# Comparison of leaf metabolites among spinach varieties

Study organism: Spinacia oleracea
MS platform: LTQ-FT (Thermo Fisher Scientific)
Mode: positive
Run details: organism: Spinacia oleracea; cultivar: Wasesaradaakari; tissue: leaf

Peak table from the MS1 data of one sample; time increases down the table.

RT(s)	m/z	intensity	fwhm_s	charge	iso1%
189	1125.686	7.0e3	45	-	-
189	379.032	3.8e3	26	-	-
196	308.001	3.5e4	10	-	-
196	1080.554	8.9e3	30	-	-
196	394.319	7.7e3	30	-	-
196	811.939	4.2e3	43	-	-
197	376.042	4.2e4	19	-	-
197	811.890	4.3e3	14	-	-
199	304.636	7.9e3	17	-	-
201	571.328	1.4e4	18	-	-
203	376.031	4.6e4	251	-	-
203	308.001	3.8e4	10	-	-
203	188.019	1.6e4	16	-	-
203	610.267	1.4e4	18	-	-
205	189.018	1.2e4	30	-	-
208	469.354	6.5e3	18	-	-
211	376.023	7.9e3	10	-	-
211	117.590	5.5e3	38	-	-
213	311.995	1.2e4	90	-	-
213	1361.265	1.1e4	68	-	-
215	541.616	1.0e4	45	-	-
215	1116.059	6.4e3	16	-	-
217	562.838	1.1e4	35	-	-
217	1080.888	9.2e3	54	-	-
217	359.743	6.8e3	26	-	-
217	309.994	3.5e3	16	-	-
222	309.998	3.4e4	102	-	-
222	810.434	3.3e4	14	-	-
222	811.454	6.3e3	24	-	-
222	810.468	4.8e3	26	-	-
222	236.177	3.6e3	20	-	-
222	570.337	3.0e3	22	-	-
223	188.020	1.7e4	31	-	-
223	541.283	1.6e4	14	-	-
223	610.268	1.5e4	34	-	-
223	415.198	1.2e4	36	-	-
223	609.243	1.1e4	117	-	-
223	304.637	9.9e3	22	-	-
223	376.023	9.6e3	26	-	-
223	305.143	5.3e3	27	-	-
223	641.271	5.2e3	22	-	-
225	405.460	8.4e3	71	-	-
227	117.590	6.4e3	14	-	-
229	381.036	2.2e4	9	-	-
229	561.936	6.2e3	23	-	-
229	830.395	5.0e3	23	-	-
231	812.384	3.4e3	29	-	-
232	547.935	8.0e3	26	-	-
232	625.276	7.9e3	22	-	-
232	540.955	7.8e3	24	-	-
232	378.020	6.4e3	17	-	-
232	215.850	4.4e3	26	-	-
235	189.019	7.5e3	31	-	-
235	540.934	4.6e3	29	-	-
235	611.216	3.5e3	17	-	-
237	117.590	5.1e3	14	-	-
239	554.265	4.9e3	34	-	-
239	811.895	4.4e3	14	-	-
241	304.637	1.2e4	18	-	-
241	376.018	2.5e3	17	-	-
243	188.019	1.5e4	16	-	-
243	304.643	1.4e4	39	-	-
243	311.995	1.2e4	57	-	-
243	405.210	9.4e3	35	-	-
243	811.349	3.4e3	14	-	-
245	394.317	6.4e3	50	-	-
245	553.583	3.9e3	31	-	-
246	540.620	7.6e3	18	-	-
246	811.453	4.0e3	14	-	-
249	376.042	4.4e4	16	-	-
249	189.018	1.6e4	41	-	-
249	378.020	5.7e3	16	-	-
251	641.271	6.0e3	31	-	-
253	1495.716	8.7e3	47	-	-
253	1125.689	5.7e3	26	-	-
255	359.751	6.8e3	92	-	-
255	547.935	6.6e3	20	-	-
255	1139.655	6.6e3	19	-	-
255	379.031	5.4e3	45	-	-
257	188.019	1.5e4	34	-	-
258	810.330	3.9e3	17	-	-
260	304.637	1.0e4	43	-	-
263	378.029	3.4e4	85	-	-
263	376.046	1.9e4	8	-	-
263	376.023	8.1e3	17	-	-
263	117.590	6.4e3	22	-	-
263	811.453	5.0e3	24	-	-
265	117.590	4.9e3	8	-	-
268	415.198	1.4e4	38	-	-
268	1116.061	4.7e3	21	-	-
270	810.434	3.1e4	31	-	-
270	405.452	8.3e3	20	-	-
270	394.311	7.1e3	12	-	-
270	394.322	6.2e3	61	-	-
270	611.270	5.2e3	67	-	-
270	377.047	4.6e3	35	-	-
272	541.282	2.8e4	106	-	-
272	1080.889	7.0e3	41	-	-
272	311.001	5.8e3	39	-	-
272	810.969	5.0e3	16	-	-
